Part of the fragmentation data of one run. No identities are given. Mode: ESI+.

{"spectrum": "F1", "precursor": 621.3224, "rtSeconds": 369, "mass_to_charge": [230.0402, 413.2636, 621.3226, 231.0417, 414.2633, 365.1362, 432.2803, 305.2124], "rel": [999, 370, 338, 117, 103, 61, 57, 50]}

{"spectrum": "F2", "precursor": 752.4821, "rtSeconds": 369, "mass_to_charge": [752.4814, 437.1909, 679.4661, 438.2007, 337.1025, 680.4557, 299.2577, 750.8203, 365.1275, 559.3613, 361.2404, 420.8225, 417.2407, 651.3478, 410.4265, 509.0752, 204.0833, 485.3158, 670.0034, 507.2049, 682.6233, 293.1690, 183.1414, 337.1936, 388.0888, 563.2762, 635.2842, 204.1636, 249.1428, 448.2073, 599.2007, 618.3284, 716.2950, 381.3269, 558.0057, 693.0432], "rel": [999, 262, 146, 121, 111, 86, 68, 65, 55, 46, 44, 44, 43, 43, 40, 40, 40, 40, 39, 38, 38, 37, 37, 37, 37, 36, 35, 35, 35, 34, 34, 34, 34, 33, 33, 33]}

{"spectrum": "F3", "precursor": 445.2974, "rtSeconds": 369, "mass_to_charge": [445.3014, 95.0808, 187.1431, 93.0660, 131.0468, 121.0972, 169.1007, 114.0944, 329.0783, 155.0796, 411.3259, 183.1144, 221.1500, 248.1425, 173.0961, 189.1247, 241.0271, 180.1061, 154.1010, 175.1011, 187.1111, 118.0870, 213.1511, 202.1274, 288.1005, 143.0895, 186.1361, 189.0990, 337.1028, 107.0463, 164.9152, 150.0870, 285.1866, 147.1032, 103.0498, 255.2057], "rel": [999, 153, 142, 131, 120, 118, 118, 99, 98, 93, 89, 88, 86, 86, 85, 85, 85, 84, 79, 79, 79, 78, 78, 77, 76, 74, 74, 73, 73, 69, 69, 67, 67, 65, 64, 64]}

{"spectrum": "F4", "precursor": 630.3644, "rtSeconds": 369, "mass_to_charge": [374.2231, 227.1518, 375.2208, 402.2165, 261.1319, 337.1064, 403.2151, 515.2994, 516.2950, 207.0011, 169.0412, 338.1057, 262.1417, 627.3993, 120.0817, 627.3292, 353.2444, 171.1325, 166.0865, 313.1089, 314.1797, 207.1277, 487.3086, 502.2925, 106.0718, 403.1736, 540.9091, 98.9818, 84.0778, 228.1515, 325.0872, 203.1051, 86.0914, 317.0592, 305.2382, 448.3061], "rel": [999, 464, 419, 357, 237, 237, 203, 187, 184, 147, 134, 123, 122, 103, 103, 102, 95, 91, 90, 90, 85, 84, 84, 83, 82, 81, 78, 77, 76, 76, 76, 74, 73, 73, 72, 72]}

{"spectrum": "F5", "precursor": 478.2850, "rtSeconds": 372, "mass_to_charge": [306.2782, 149.0911, 337.0972, 307.2839, 215.1408, 206.0976, 189.1241, 133.0937, 121.0988, 228.9796, 129.0617, 136.9293, 433.2724, 252.0366, 255.2185, 84.0417, 172.1360, 199.1454, 215.0019, 210.2099, 416.1065, 476.3278, 425.2543, 178.1658, 302.1955, 171.1105, 203.1402, 283.0477, 205.1232, 360.8607, 85.0601, 424.0921, 395.2048, 211.1468, 257.2253, 153.0878], "rel": [999, 251, 214, 182, 180, 179, 168, 148, 142, 134, 131, 110, 110, 107, 96, 94, 94, 93, 92, 91, 91, 90, 89, 88, 88, 85, 84, 84, 83, 81, 76, 76, 75, 72, 72, 71]}

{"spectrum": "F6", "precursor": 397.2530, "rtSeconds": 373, "mass_to_charge": [397.2558, 213.1317, 173.1322, 231.0855, 145.1003, 121.0647, 207.0822, 157.0613, 183.0985, 391.2353, 295.1450, 187.0260, 197.0615, 335.0477, 209.1244, 131.0836, 245.0927, 196.1244, 324.8847, 263.1476, 357.2780, 105.0260, 245.1824, 257.0990, 269.1029, 328.2345, 382.1906, 215.0251, 359.2514, 227.1104, 335.2482, 203.1080, 331.2109, 197.0143, 222.9470, 210.9655], "rel": [999, 115, 109, 105, 104, 101, 99, 97, 96, 94, 87, 87, 85, 85, 84, 82, 78, 73, 73, 71, 71, 70, 70, 70, 69, 69, 68, 67, 67, 62, 62, 60, 60, 60, 58, 57]}

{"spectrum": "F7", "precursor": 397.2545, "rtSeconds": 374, "mass_to_charge": [397.2540, 221.1528, 207.1127, 149.0884, 149.0550, 121.0942, 216.1804, 244.0896, 133.0948, 284.1694, 150.1333, 109.0955, 247.1982, 119.0708, 135.1123, 183.0226, 287.1895, 145.0114, 95.0862, 209.1518, 79.0468, 321.2516, 236.1742, 362.3555, 191.1395, 380.2229, 203.1311, 318.1446, 149.0213, 129.0938, 208.1389, 240.1933, 211.0778, 250.1784, 225.1530, 248.1718], "rel": [999, 116, 115, 113, 109, 84, 84, 82, 81, 81, 79, 73, 71, 71, 70, 70, 69, 62, 61, 61, 59, 59, 58, 57, 56, 54, 54, 54, 53, 51, 51, 51, 50, 50, 49, 49]}

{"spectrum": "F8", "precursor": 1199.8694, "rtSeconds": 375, "mass_to_charge": [807.5724, 415.2804, 808.5757, 433.2903, 416.2838, 809.5762, 434.2935], "rel": [999, 590, 552, 168, 157, 143, 48]}

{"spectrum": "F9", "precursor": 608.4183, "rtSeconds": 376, "mass_to_charge": [357.2766, 358.2794, 608.4166, 412.2729, 467.2685, 449.2563, 421.2746, 337.1020, 412.7742, 403.2665, 599.4077, 431.2470, 421.7769, 599.9121], "rel": [999, 239, 94, 79, 73, 64, 58, 55, 53, 51, 49, 49, 47, 44]}

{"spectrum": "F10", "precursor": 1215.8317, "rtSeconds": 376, "mass_to_charge": [823.5397, 824.5424, 431.2527, 825.5479, 631.9045], "rel": [999, 536, 140, 127, 43]}

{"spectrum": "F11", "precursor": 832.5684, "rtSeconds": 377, "mass_to_charge": [440.2755, 299.2555, 422.2645, 441.2778, 300.2569, 379.2227, 216.0599, 423.2670, 442.2801, 155.0062], "rel": [999, 782, 279, 264, 140, 94, 55, 49, 43, 43]}

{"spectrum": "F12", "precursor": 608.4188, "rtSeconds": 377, "mass_to_charge": [357.2767, 358.2788, 608.4185, 412.2711, 449.2563, 467.2659, 403.2639, 339.2643, 403.7705, 421.2787, 337.1017, 599.4053], "rel": [999, 212, 134, 106, 83, 78, 64, 50, 48, 47, 45, 44]}

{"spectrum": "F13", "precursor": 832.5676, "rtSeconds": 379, "mass_to_charge": [440.2734, 299.2555, 422.2641, 441.2736, 155.0050, 300.2590, 423.2666, 379.2184, 442.2716, 229.0457], "rel": [999, 542, 276, 196, 101, 99, 70, 64, 55, 43]}

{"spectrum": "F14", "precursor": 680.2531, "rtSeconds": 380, "mass_to_charge": [365.1333, 337.1019, 366.1368, 338.1055, 367.2407], "rel": [999, 476, 227, 116, 71]}

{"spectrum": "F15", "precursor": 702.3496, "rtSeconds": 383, "mass_to_charge": [702.3510, 163.0737, 365.1392, 105.0311, 281.0963, 361.2537, 356.1101, 360.2195, 255.2038, 95.0701, 699.4866, 211.0980, 415.2731, 429.1984, 217.1385, 337.1080, 479.3083, 672.3375, 581.3744, 293.2184, 604.3138, 259.1904, 334.2721, 699.4296, 462.1927, 498.1554, 373.1925, 164.0786, 345.0705, 497.2621, 448.2396, 184.0777, 209.1151, 294.2497, 275.2059, 327.1464], "rel": [999, 395, 118, 108, 77, 76, 68, 66, 60, 55, 54, 54, 53, 52, 52, 52, 50, 50, 50, 48, 47, 46, 46, 46, 46, 46, 45, 45, 45, 45, 44, 44, 43, 43, 43, 43]}

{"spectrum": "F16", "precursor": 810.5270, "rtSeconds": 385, "mass_to_charge": [810.5234, 498.3330, 307.2147, 602.7286, 473.2811, 382.1552, 414.8791, 552.4808, 207.0974, 544.3319, 493.2429, 737.4827, 446.2271, 130.0417, 628.7609, 690.2131, 281.1514, 313.1699, 375.2402, 164.9240, 500.3169, 750.7106, 146.9780, 203.1386, 497.2752, 666.3769, 678.4805, 419.2817, 642.5675, 270.2820, 296.1937, 643.4177, 287.0320, 575.1593, 351.2418, 437.2163], "rel": [999, 117, 115, 105, 97, 96, 96, 92, 91, 89, 88, 88, 87, 87, 86, 84, 83, 81, 81, 79, 79, 79, 78, 78, 78, 78, 78, 77, 77, 74, 72, 72, 71, 70, 67, 67]}

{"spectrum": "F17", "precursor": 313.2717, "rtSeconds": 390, "mass_to_charge": [149.0556, 105.0294, 81.0651, 119.0824, 105.0663, 79.0507, 77.0367, 238.0392, 121.0975, 150.0556, 133.1076, 92.0554, 199.0464, 149.1246, 206.0710, 109.0993], "rel": [999, 789, 105, 69, 59, 57, 55, 55, 53, 48, 44, 43, 42, 41, 40, 40]}

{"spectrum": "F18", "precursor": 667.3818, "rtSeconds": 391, "mass_to_charge": [337.1017, 353.2642, 338.1051, 354.2661], "rel": [999, 584, 181, 99]}

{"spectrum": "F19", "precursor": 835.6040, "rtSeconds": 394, "mass_to_charge": [429.2949, 430.3011, 371.2882, 431.3052, 481.7020], "rel": [999, 251, 132, 70, 41]}

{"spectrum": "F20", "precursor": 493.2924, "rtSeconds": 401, "mass_to_charge": [184.0702, 104.1032, 155.0078, 98.9774, 147.1127, 313.2734, 157.1144, 258.1144, 133.0967, 336.2913, 149.0891, 189.1224, 440.3078, 380.3064, 337.1083, 159.1145, 175.1107, 189.0872, 476.2517, 482.7762, 145.1121, 174.1314, 371.2800, 253.1415, 491.2907, 229.0539, 490.2967, 207.1327, 123.1316, 337.2287, 419.2002, 493.2913, 475.2933], "rel": [999, 191, 182, 107, 91, 86, 77, 75, 67, 67, 64, 62, 58, 57, 57, 54, 52, 48, 48, 48, 46, 45, 45, 45, 45, 44, 44, 43, 42, 42, 42, 42, 41]}

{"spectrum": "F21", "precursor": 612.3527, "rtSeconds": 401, "mass_to_charge": [162.0519, 208.0574, 190.0473, 337.1074, 163.0596, 191.0476, 273.1261, 190.1278, 284.2922, 241.9781, 322.2639, 135.0973, 119.0840, 355.3000, 258.0498, 423.0765, 175.1347, 251.1964, 133.0812, 209.0615], "rel": [999, 674, 407, 96, 57, 56, 55, 53, 52, 48, 48, 48, 47, 45, 45, 45, 44, 43, 42, 42]}

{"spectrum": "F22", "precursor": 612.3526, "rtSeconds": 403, "mass_to_charge": [162.0513, 208.0580, 190.0450, 337.1027, 365.1303, 184.0665, 163.0535, 109.1003, 192.0567, 338.1032, 253.1879, 369.2724, 385.1980, 609.3447, 155.1017, 190.1113, 205.1575, 288.1919, 195.0174, 594.4395, 230.1668, 337.2628, 414.3011, 217.1206, 407.1939, 459.2498, 161.1296, 303.2457, 332.8367, 129.9934, 389.1525, 339.1061, 609.4323, 384.3113, 399.1983, 568.4452], "rel": [999, 558, 329, 157, 126, 117, 109, 86, 81, 78, 73, 71, 67, 67, 66, 66, 65, 63, 62, 62, 60, 60, 59, 58, 57, 56, 56, 56, 56, 54, 53, 52, 52, 51, 51, 51]}

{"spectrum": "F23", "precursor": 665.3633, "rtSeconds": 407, "mass_to_charge": [351.2482, 337.1013, 352.2512, 338.1031, 353.2609, 349.2320], "rel": [999, 461, 211, 80, 69, 54]}

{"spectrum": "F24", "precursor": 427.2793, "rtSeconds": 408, "mass_to_charge": [427.2812, 149.0927, 163.1070, 254.1936, 216.1803, 201.1513, 176.1454, 423.2793, 125.0348, 196.0880, 424.3583, 202.1662, 176.9822, 97.0924, 270.0885, 137.0797, 186.1212, 251.1071, 335.2726, 151.0777, 378.9062, 190.9609, 181.1223, 189.1322, 371.3223, 107.0771, 191.1037, 329.1553, 349.2463, 235.1669, 344.2577, 190.1308, 109.0605, 368.8284, 162.0722, 261.1071], "rel": [999, 143, 124, 89, 80, 73, 67, 65, 61, 61, 60, 58, 54, 52, 52, 51, 50, 50, 50, 49, 49, 48, 47, 47, 47, 47, 47, 46, 46, 46, 46, 45, 44, 43, 43, 43]}

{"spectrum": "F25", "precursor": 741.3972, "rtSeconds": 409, "mass_to_charge": [337.1025, 338.1050, 427.2768], "rel": [999, 161, 100]}

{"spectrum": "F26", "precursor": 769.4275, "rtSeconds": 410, "mass_to_charge": [365.1354, 366.1387, 438.2888, 427.2771, 337.0959, 367.1392, 297.2077, 180.0787, 541.3121, 233.0801, 766.4824], "rel": [999, 214, 117, 95, 56, 55, 52, 45, 42, 40, 40]}

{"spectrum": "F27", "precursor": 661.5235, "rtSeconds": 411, "mass_to_charge": [279.2296, 337.1040, 351.2477, 261.2184, 297.2382, 280.2339, 243.2092, 298.2375, 347.2527, 223.1658, 187.1361, 209.1509, 490.3529, 262.2229, 338.1101, 107.0802, 347.2151, 349.2317, 179.1388, 319.2240, 149.1270, 125.0892, 489.3073, 319.1855, 365.1424], "rel": [999, 356, 301, 215, 213, 147, 109, 89, 80, 80, 78, 71, 69, 63, 58, 55, 55, 54, 49, 48, 47, 45, 44, 41, 40]}

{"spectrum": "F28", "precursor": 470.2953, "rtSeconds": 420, "mass_to_charge": [155.0067, 98.9786, 327.2862, 173.0162, 116.9931, 137.0567, 109.0948, 145.1039, 196.1276], "rel": [999, 283, 101, 97, 70, 52, 40, 40, 40]}

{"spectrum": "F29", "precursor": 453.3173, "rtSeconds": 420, "mass_to_charge": [453.3176, 115.0332, 163.0743, 337.1984, 123.0421, 147.1089, 337.0928, 137.0583, 119.0826, 355.2300, 140.0646, 97.1011, 177.0878, 81.0602, 321.2213, 164.0755, 237.1561, 125.0648, 285.0320, 223.1095, 267.1759, 244.1652, 276.1934, 361.1722, 133.0695, 163.1490, 224.0678, 343.2631, 107.0775, 168.0715, 138.1208, 303.1911, 167.0390, 149.1002, 201.1190, 287.2339], "rel": [999, 250, 155, 153, 131, 115, 110, 104, 101, 96, 92, 87, 82, 81, 76, 73, 72, 70, 70, 68, 65, 62, 62, 62, 60, 60, 60, 59, 58, 57, 54, 54, 54, 53, 53, 53]}

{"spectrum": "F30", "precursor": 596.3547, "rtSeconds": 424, "mass_to_charge": [337.1023, 146.0564, 338.1049, 174.0506, 339.1133, 192.0601, 162.0524, 540.2812, 369.2587, 221.1191], "rel": [999, 224, 193, 138, 89, 78, 55, 51, 45, 44]}

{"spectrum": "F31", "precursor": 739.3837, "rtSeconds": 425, "mass_to_charge": [337.0999, 338.1099, 365.1371, 279.2296, 336.2361, 319.2167, 425.2607, 442.1842, 648.9227, 229.1485, 252.1496, 175.1297, 491.2785, 351.2535, 524.7493, 132.0837, 201.0865, 521.0749, 523.0660, 157.1237, 413.1929, 737.4251, 355.1471, 401.2672, 605.3009, 338.1697, 606.3423, 164.9114, 328.1652, 513.1373, 142.9317, 393.2436, 666.1906, 194.1912, 337.1660, 337.2020], "rel": [999, 238, 164, 102, 75, 74, 70, 67, 62, 59, 58, 57, 56, 56, 56, 55, 54, 54, 54, 52, 52, 50, 49, 49, 49, 48, 48, 47, 47, 47, 46, 46, 45, 45, 43, 43]}

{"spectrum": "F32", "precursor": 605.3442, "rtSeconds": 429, "mass_to_charge": [337.1013, 291.2261, 338.1113, 365.1339, 266.0358], "rel": [999, 236, 182, 70, 46]}

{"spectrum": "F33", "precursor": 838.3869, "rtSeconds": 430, "mass_to_charge": [838.3905, 244.1309, 539.2783, 365.1282, 234.1520, 245.1300, 135.0755, 346.2778, 686.3580, 799.0029, 347.2237, 294.1375, 431.3335, 345.2449, 271.1126, 462.3142, 610.2680, 823.4843, 343.2183, 602.3557, 233.1759, 525.0966, 103.0762, 337.0903, 493.2712, 785.5389, 549.1357, 818.4255, 194.0795, 439.2147, 556.2562, 295.1321, 568.7060, 271.1686, 582.3343, 118.0856], "rel": [999, 90, 71, 39, 38, 35, 33, 31, 29, 29, 28, 27, 27, 26, 25, 25, 25, 25, 24, 24, 23, 23, 23, 23, 23, 23, 22, 22, 22, 22, 22, 21, 21, 21, 21, 21]}

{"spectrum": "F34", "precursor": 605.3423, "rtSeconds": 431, "mass_to_charge": [337.1035, 338.1056, 291.2259, 365.1299, 279.2248, 275.1610, 217.1016, 366.1440, 103.0699, 307.1614, 247.2225, 248.0484, 294.1783, 299.1556, 266.8912, 229.9984, 127.1187, 107.0826, 218.9011, 399.9350, 278.2189, 332.2045, 312.2112, 341.4016, 95.0834], "rel": [999, 117, 116, 107, 57, 55, 55, 54, 52, 52, 50, 50, 50, 49, 47, 45, 44, 44, 43, 43, 42, 41, 41, 41, 40]}

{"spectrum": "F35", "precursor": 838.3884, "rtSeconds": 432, "mass_to_charge": [838.3889, 429.2965, 371.2908, 447.3147, 430.2984, 431.3076, 244.1334, 539.2837, 262.1435, 277.1214, 81.0659, 195.1296, 592.3685, 271.1279, 294.1219, 163.1112, 173.0738, 222.8726, 324.1893, 416.2510, 365.1328, 315.0918, 510.7944, 641.3618, 173.0194, 308.8398, 514.3397, 612.3158, 297.1613, 518.2844, 835.4522, 463.2478, 435.0492, 497.3293, 793.3447, 749.1196], "rel": [999, 443, 307, 160, 141, 104, 83, 80, 71, 69, 62, 55, 52, 51, 51, 49, 48, 48, 48, 47, 47, 44, 44, 44, 43, 43, 43, 43, 42, 42, 41, 41, 40, 40, 40, 39]}

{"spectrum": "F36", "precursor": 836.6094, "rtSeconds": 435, "mass_to_charge": [429.2959, 430.3001, 447.3073, 448.3094, 431.3045], "rel": [999, 306, 247, 69, 44]}

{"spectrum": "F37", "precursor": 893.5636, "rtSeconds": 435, "mass_to_charge": [487.2548, 489.2537, 488.2581, 490.2526], "rel": [999, 272, 253, 48]}

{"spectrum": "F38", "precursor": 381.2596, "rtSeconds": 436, "mass_to_charge": [381.2611, 108.0868, 161.9937, 248.1629, 335.2602, 149.0573, 164.9164, 264.2639, 91.0500, 150.1271, 361.2288, 217.0511, 169.0218, 267.0461, 135.0350, 133.0917, 250.0442, 274.1174, 264.1877, 269.1418, 199.0473, 161.1320, 201.1690, 273.1981, 265.0738, 282.2853, 213.1685, 296.2073, 200.0437, 313.1497, 178.9959], "rel": [999, 136, 103, 94, 93, 91, 87, 87, 86, 85, 85, 83, 80, 80, 75, 74, 72, 70, 69, 67, 66, 66, 66, 66, 62, 60, 59, 59, 57, 57, 50]}

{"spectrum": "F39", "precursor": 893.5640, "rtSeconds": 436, "mass_to_charge": [487.2555, 488.2559, 489.2534, 487.3422, 490.2547, 485.2995], "rel": [999, 369, 352, 76, 69, 43]}

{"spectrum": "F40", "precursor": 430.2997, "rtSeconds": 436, "mass_to_charge": [430.2975, 201.1597, 180.0881, 107.0799, 179.0333, 191.1042, 293.1163, 337.2853, 395.3137, 175.0708, 361.6508, 367.2280, 94.0678, 173.0576, 137.0919, 175.1261, 176.1838, 223.1617, 318.3184, 153.0575, 175.1441, 136.1172, 179.1107, 233.0933, 273.1043, 355.8805, 182.0586, 361.2045, 149.1251, 263.0963, 380.7985, 367.1359, 374.3066, 290.9940, 255.2088, 133.0956], "rel": [999, 110, 94, 80, 79, 73, 70, 70, 70, 67, 61, 60, 60, 60, 58, 58, 58, 58, 58, 57, 57, 54, 54, 54, 54, 54, 53, 53, 52, 52, 52, 51, 51, 49, 48, 46]}

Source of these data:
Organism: Mus musculus
Acquired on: maXis
Strain: C57BL/6NHsd
Material: feces
Dataset: Letrozole Treated Mice Fecal Metabolome
